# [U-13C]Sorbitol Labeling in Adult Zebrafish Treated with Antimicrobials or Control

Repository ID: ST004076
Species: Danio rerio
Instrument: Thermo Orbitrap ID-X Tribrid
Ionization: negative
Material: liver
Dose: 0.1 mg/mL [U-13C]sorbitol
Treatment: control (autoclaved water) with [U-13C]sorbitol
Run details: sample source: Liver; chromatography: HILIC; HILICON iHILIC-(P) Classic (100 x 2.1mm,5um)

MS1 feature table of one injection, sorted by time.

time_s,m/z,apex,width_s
815,216.919,4.0e3,6
815,332.862,3.8e3,5
815,143.035,3.2e3,5
816,174.952,4.4e4,3
816,410.859,2.6e4,8
816,178.963,8.6e3,7
816,174.968,7.9e3,12
816,474.897,5.2e3,6
816,196.983,4.9e3,11
816,141.010,4.4e3,6
816,418.974,4.2e3,7
816,198.944,3.8e3,3
816,414.875,3.6e3,6
816,278.931,3.2e3,9
816,176.962,2.0e4,6
816,174.948,1.0e4,5
816,278.989,6.4e3,9
816,196.934,5.9e3,6
816,376.964,5.3e3,7
817,125.900,5.5e3,6
817,94.981,4.1e3,7
817,143.991,3.9e3,14
817,175.962,1.3e4,15
817,156.951,9.1e3,5
817,255.235,5.9e3,21
817,103.041,5.3e3,8
817,106.041,3.9e3,4
818,239.999,3.8e3,6
818,262.958,3.3e3,11
818,82.041,3.2e3,4
818,132.947,3.1e3,4
818,376.919,2.5e4,9
818,458.923,5.8e3,8
818,147.948,3.4e3,4
818,146.025,3.1e3,8
819,174.963,5.8e4,3
819,320.997,2.8e4,9
819,224.025,7.0e3,10
819,178.965,3.2e3,3
819,174.959,7.3e4,28
819,181.011,1.1e4,4
819,360.990,5.1e3,9
820,198.943,6.7e3,14
820,112.986,1.1e5,9
820,127.001,1.4e4,15
820,278.986,1.1e4,9
820,432.841,1.0e4,11
820,316.898,9.0e3,10
820,262.955,6.3e3,9
820,398.901,4.8e3,7
820,292.927,3.7e3,11
820,344.959,3.3e3,6
821,119.038,1.0e4,7
821,89.025,9.2e3,3
821,120.038,7.2e3,11
821,246.984,4.3e3,3
821,514.845,4.1e3,6
821,200.945,3.3e3,8
821,403.001,4.2e3,7
822,310.893,5.1e3,2
822,118.993,3.9e3,8
822,328.985,3.5e3,9
822,305.024,4.7e4,8
822,360.946,2.7e4,10
822,272.936,6.7e3,7
822,382.927,6.0e3,8
822,197.942,5.4e3,15
822,345.016,5.4e3,8
823,141.021,9.8e4,10
823,141.022,2.3e4,9
823,141.024,1.7e4,9
823,300.924,1.1e4,12
823,157.996,8.2e3,2
823,116.972,5.1e3,12
823,263.013,1.6e4,10
823,146.966,9.0e3,9
824,141.022,4.8e4,10
824,173.424,6.1e3,9
824,387.027,5.8e3,9
824,116.973,4.6e3,9
824,181.010,4.8e4,11
824,394.885,2.7e4,16
824,196.942,1.4e4,9
824,142.996,1.0e4,16
824,94.981,4.6e3,3
825,196.945,1.1e4,8
825,300.926,1.0e4,6
825,96.961,6.2e3,6
825,156.951,4.5e3,4
825,498.871,4.2e3,13
825,120.039,3.9e3,9
825,416.867,1.3e4,12
825,196.946,8.2e3,7
825,246.981,8.0e3,11
825,442.948,4.6e3,9
825,279.948,3.3e3,11
826,78.959,5.5e4,2
826,141.023,2.0e4,4
826,246.983,7.2e3,4
826,182.990,9.7e3,5
826,119.037,9.1e3,8
826,142.024,5.4e3,10
826,279.945,4.9e3,10
827,372.904,5.8e4,23
827,174.947,7.1e3,3
827,155.003,1.2e4,5
827,119.038,7.3e3,11
827,174.949,7.2e3,6
827,68.996,5.2e3,3
827,127.002,5.1e3,4
827,140.958,3.7e3,10
827,141.078,3.6e3,6
828,78.959,6.8e4,5
828,78.959,1.2e4,4
828,141.025,7.9e3,7
828,141.033,5.6e3,11
828,174.968,4.9e3,7
828,173.425,4.9e3,5
828,73.030,4.8e3,5
828,88.004,3.5e3,4
828,257.963,3.4e3,18
828,174.978,3.2e3,7
829,305.072,4.5e3,7
829,293.179,3.4e3,4
829,174.952,2.9e4,5
829,212.914,1.5e4,4
829,162.984,4.9e3,5
830,611.146,6.8e3,7
830,300.926,4.0e3,4
830,305.069,8.1e3,7
831,196.934,4.3e3,5
832,78.959,4.6e4,5
832,141.012,4.3e3,4
835,174.952,2.9e4,2
835,117.020,3.4e3,10
836,123.902,5.2e4,5
836,174.971,4.7e3,14
836,78.959,6.4e4,5
837,116.935,3.5e3,4
838,112.052,3.7e3,4
838,154.965,3.5e3,14
839,120.039,3.9e3,7
839,103.041,8.1e3,12
840,166.975,5.8e3,10
841,83.026,4.4e3,4
841,78.959,6.4e4,9
842,116.072,3.3e3,3
842,118.993,4.2e3,5
843,101.025,3.3e3,7
844,156.949,8.5e3,49
844,243.012,3.7e3,9
844,112.988,6.7e3,15
845,202.079,2.4e4,3
845,73.030,8.7e3,4
845,120.038,7.9e3,10
845,255.235,7.5e3,11
845,283.267,3.4e3,15
846,174.952,2.8e4,3
846,174.884,3.7e3,26
846,175.030,3.6e3,17
847,134.866,3.7e3,6
848,78.959,6.3e4,4
848,125.900,3.9e4,11
849,88.988,3.2e3,28
850,87.009,3.9e3,4
851,125.900,3.9e4,5
851,243.011,3.3e3,5
852,116.935,7.0e3,7
852,99.007,5.1e3,4
852,174.952,3.9e4,10
852,604.070,5.5e3,10
853,78.959,5.0e4,4
855,120.038,1.2e4,13
855,119.037,8.8e3,18
855,156.950,5.3e3,59
855,442.017,2.5e4,9
855,78.959,8.5e3,5
856,78.959,5.4e4,5
856,120.038,8.4e3,4
857,173.424,3.3e3,20
858,125.900,3.8e4,5
858,141.020,1.4e4,19
858,87.009,5.8e3,23
858,101.025,5.2e3,4
858,175.031,3.2e3,11
859,99.007,6.6e3,5
859,275.017,6.0e3,8
860,121.031,3.6e3,11
860,68.996,3.1e4,11
861,78.959,5.0e4,2
863,174.967,7.2e3,4
864,78.959,7.7e3,5
864,118.993,5.2e3,7
864,156.942,3.3e3,5
864,243.011,3.3e3,14
864,117.020,3.2e3,5
864,174.952,2.7e4,9
864,191.014,6.2e3,3
865,191.014,5.9e3,8
866,87.009,1.1e4,11
866,191.022,8.8e3,11
866,75.009,3.9e3,4
866,278.943,3.7e3,4
866,191.025,9.7e3,8
867,111.009,8.1e4,6
867,147.030,3.3e3,9
868,366.984,4.4e3,10
868,173.009,4.4e3,10
869,174.944,3.4e3,7
870,201.027,5.0e3,39
871,191.024,1.2e4,13
871,175.961,6.1e3,6
871,191.027,3.4e3,14
871,283.266,3.3e3,15
872,78.958,5.5e3,5
872,75.009,3.4e3,5
873,125.900,3.6e4,4
875,120.038,1.2e4,14
875,402.995,7.6e3,9
875,201.027,4.6e3,5
876,121.031,4.6e3,4
877,78.959,7.4e4,27
877,482.962,3.4e4,8
877,134.866,3.2e3,11
877,96.970,2.9e4,122
877,256.949,3.8e3,10
877,283.266,3.5e3,7
879,68.996,2.8e4,4
879,174.952,2.6e4,7
879,120.038,1.3e4,8
880,125.900,3.7e4,9
880,278.943,4.2e3,5
880,75.009,3.9e3,8
880,174.943,3.9e3,4
880,87.009,3.6e3,5
881,117.019,7.9e3,66
882,116.072,6.3e3,4
883,243.011,3.9e3,12
883,171.103,3.3e3,19
883,78.959,4.7e3,4
884,176.935,4.5e3,94
885,125.900,3.9e4,3
885,115.041,3.6e3,5
885,99.008,3.2e3,3
886,78.959,4.5e4,3
886,120.038,1.3e4,4
886,371.538,1.1e4,9
886,143.021,3.6e3,53
886,248.975,3.2e3,22
888,89.025,9.2e4,4
888,121.031,4.3e3,5
888,88.041,4.2e3,7
889,78.959,4.8e4,5
890,182.989,1.0e5,54
891,201.027,4.3e3,14
892,78.959,4.2e4,5
892,120.038,1.3e4,4
892,125.900,3.6e4,10
892,174.952,2.0e4,4
893,182.989,1.1e5,66
893,127.898,4.4e3,3
893,283.266,3.7e3,6
894,145.098,2.2e4,11
894,256.961,5.4e3,5
895,119.031,3.4e3,4
896,68.996,4.0e4,36
897,111.020,3.8e3,12
898,174.960,4.7e4,31
898,155.002,8.8e4,72
898,125.900,4.2e4,8
899,78.959,4.4e4,6
899,121.031,4.4e3,13
900,115.040,4.5e3,7
900,101.025,6.3e3,4
900,173.424,3.1e3,19
901,78.959,4.9e4,4
903,141.020,1.1e4,60
903,121.031,4.2e3,5
904,89.024,1.0e5,7
904,481.977,4.6e3,10
904,112.052,4.4e3,4
905,120.038,1.6e4,17
906,78.959,4.5e4,8
906,121.031,5.3e3,11
907,128.036,3.4e3,5
907,88.041,3.6e3,5
907,88.004,3.3e3,4
908,155.002,9.2e4,19
908,125.900,3.7e4,6
910,173.104,8.5e3,16
911,191.020,4.0e4,9
911,73.029,2.6e4,50
911,113.000,4.6e3,5
912,120.038,1.6e4,4
914,94.981,3.8e4,5
914,174.952,1.8e4,7
915,78.959,3.7e4,5
915,116.072,4.7e3,4
916,68.996,3.5e4,3
917,125.900,3.8e4,11
917,120.038,1.5e4,5
917,121.031,5.2e3,5
918,130.087,1.9e4,78
918,89.024,1.0e5,2
920,174.952,2.0e4,6
920,416.866,3.1e3,48
921,120.038,1.5e4,10
921,117.020,5.0e3,5
922,115.041,3.1e3,5
923,89.025,1.0e5,5
923,94.981,4.6e4,16
924,174.952,1.8e4,7
925,155.002,8.7e4,2
925,78.959,3.6e4,9
925,99.007,5.8e3,3
926,174.960,3.9e4,17
926,243.011,5.0e3,10
927,147.030,3.5e3,27
927,121.032,3.5e3,2
927,88.004,3.1e3,3
930,89.024,1.1e5,14
930,121.031,5.1e3,10
930,111.020,3.2e3,10
931,78.959,3.1e4,4
931,174.952,2.1e4,7
932,78.959,3.5e4,5
933,142.020,1.8e4,70
933,256.904,3.1e3,7
934,68.996,4.2e4,14
934,78.959,3.8e4,3
934,256.961,5.7e3,5
935,125.900,4.1e4,9
935,114.936,4.1e4,62
936,120.038,1.5e4,6
937,143.035,4.3e3,4
938,78.959,3.3e4,4
939,174.960,4.1e4,17
941,78.959,4.3e4,3
941,125.900,4.0e4,8
942,201.027,5.6e3,8
942,115.040,4.9e3,16
942,99.007,4.5e3,3
942,128.036,3.2e3,4
943,121.031,4.8e3,8
943,88.041,3.3e3,7
944,521.983,8.5e3,9
944,156.950,4.3e3,36
945,156.950,3.5e3,86
945,78.959,6.1e4,11
945,112.999,5.6e3,4
946,121.031,5.6e3,6
946,442.017,4.8e3,10
947,94.981,3.9e4,4
947,68.996,4.0e4,3
947,173.423,3.1e3,8
948,174.952,2.0e4,10
948,248.975,3.4e3,15
949,156.991,1.7e4,4
949,174.960,4.0e4,18
950,402.995,2.5e4,10
950,256.902,5.5e3,37
950,174.960,4.3e4,30
950,175.024,8.5e3,10
951,101.025,5.3e3,7
952,289.010,3.2e4,10
952,85.029,3.6e3,10
952,601.009,3.5e3,10
953,123.902,1.0e5,130
953,121.031,5.7e3,5
953,289.511,4.3e3,11
953,289.513,3.9e3,6
954,117.020,7.5e3,4
955,115.040,4.6e3,4
955,94.981,3.7e4,2
955,120.038,1.9e4,18
956,156.991,1.8e4,32
956,99.007,4.6e3,2
956,256.904,4.3e3,13
957,94.981,3.9e4,3
959,174.951,7.1e3,9
959,243.011,4.4e3,6
959,201.027,4.4e3,10
962,141.020,9.9e3,18
962,278.943,4.6e3,7
964,182.989,1.0e5,51
965,125.900,3.9e4,4
965,174.952,1.7e4,9
965,174.992,3.2e3,6
965,256.949,3.3e3,5
967,68.996,4.5e4,6
967,129.056,3.5e3,5
967,78.959,3.1e4,12
968,83.025,2.1e4,87
968,570.849,4.9e3,113
969,99.020,3.2e3,19
970,121.031,4.6e3,10
971,174.952,1.5e4,3
971,112.999,8.1e3,34
971,87.009,4.2e3,4
972,94.981,4.3e4,3
